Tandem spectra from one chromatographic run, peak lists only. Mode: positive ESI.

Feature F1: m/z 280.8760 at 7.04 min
strong	120.080,129.102,220.089
medium	95.085,115.086,166.086,192.094,203.086,205.100,221.092,235.112,257.198,263.106
weak	97.099,101.107,109.100,121.084,121.101,130.106,135.117,206.104,209.128,222.159,236.113,238.122,240.172,243.180,275.207

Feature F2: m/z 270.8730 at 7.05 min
strong	95.085,129.102,144.043,193.134
medium	100.075,105.068,111.090,112.074,115.088,116.047,120.082,123.077,130.085,130.104,136.974,143.061,144.063,147.115,157.100,163.086,164.106,169.133,191.118,197.130,212.180,222.160,226.157,229.132

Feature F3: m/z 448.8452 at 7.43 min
strong	129.102,406.697,407.196
medium	95.085,101.106,107.084,130.065,130.085,148.060,173.128,174.055,174.130,183.089,191.117,201.123,209.128,243.182,275.210,315.736,327.659,335.175,341.148,350.157,350.657,408.693,439.845,447.306,448.849

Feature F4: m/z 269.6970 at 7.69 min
strong	97.967,129.100,144.045,164.107,191.116,193.132
medium	103.052,107.008,113.093,115.937,123.007,125.984,129.052,130.064,139.086,150.090,155.065,163.079,165.932,168.081,170.075,192.094,195.093,221.118,223.083,225.052,253.041,266.193

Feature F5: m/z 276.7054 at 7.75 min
strong	191.086,192.093,220.089
medium	105.031,114.090,115.054,115.085,129.101,139.087,142.041,191.118,202.077,203.085,204.093,205.101,219.082,221.091
weak	124.126,130.108,144.080,151.084,161.104,165.069,189.069,190.078,205.132,235.116,257.195

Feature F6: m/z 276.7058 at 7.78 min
strong	192.093,220.088
medium	129.102,144.079,190.077,197.130,203.085,204.093,205.101,235.112
weak	95.084,101.105,105.033,109.101,115.085,150.127,191.086,194.989,202.076,213.159,231.079,257.195

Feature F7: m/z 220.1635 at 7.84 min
strong	115.052,134.955,191.084,192.092
medium	101.947,104.057,116.049,116.060,118.064,120.046,120.987,122.943,128.048,129.103,130.064,132.979,133.012,136.073,142.046,162.951,179.082,183.036,187.082,190.080,200.120,204.092,207.034,209.012

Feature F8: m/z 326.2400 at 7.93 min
strong	100.074,114.090,185.165,213.159
medium	97.064,102.088,112.073,123.020,128.071,129.101,130.086,131.089,142.083,144.043,152.947,168.918,175.035,175.991,181.100,185.188,186.051,186.163,205.101,214.163,246.078,249.089,250.092
weak	154.160

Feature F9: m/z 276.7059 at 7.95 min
strong	114.090,150.129,192.094,220.088
medium	105.032,129.101,142.085,185.165,191.086,196.134,203.085,205.102,213.160,235.111
weak	103.052,120.077,142.042,147.110,182.117,190.076,197.130,202.077,204.094,214.163,220.168,221.092,231.079,263.106

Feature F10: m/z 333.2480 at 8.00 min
strong	150.130,196.134,213.160,220.167,326.244
medium	105.068,114.090,122.095,142.085,185.165,235.180,276.710,277.212,327.248
weak	129.102,144.044,164.127,197.138,206.170,214.164,227.175,236.185,328.247

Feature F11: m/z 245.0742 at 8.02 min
strong	95.084,98.057,103.052,120.080,154.074,201.138
medium	96.088,97.989,100.937,105.031,110.022,123.002,123.117,126.040,126.075,127.057,130.105,145.078,153.066,153.893,160.035,165.070,166.996,168.058,173.998,179.084,191.082,217.135

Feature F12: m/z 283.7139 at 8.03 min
strong	191.085,192.093,220.088,228.232
medium	129.102,189.070,193.097,202.078,203.084,204.093,205.100,210.221,219.082,221.092,254.051,269.074
weak	95.084,103.053,115.053,115.085,128.060,142.041,178.078,190.075,231.081,235.110,253.042

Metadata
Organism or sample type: Photorhabdus or Xenorhabdus
Mass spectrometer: impact
Preparation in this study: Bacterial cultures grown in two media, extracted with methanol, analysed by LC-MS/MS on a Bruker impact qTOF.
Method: Bruker impact qTOF LC-MS/MS
Extract: methanol
Material: bacterial culture extract
Project: PhotoXeno Thai screen
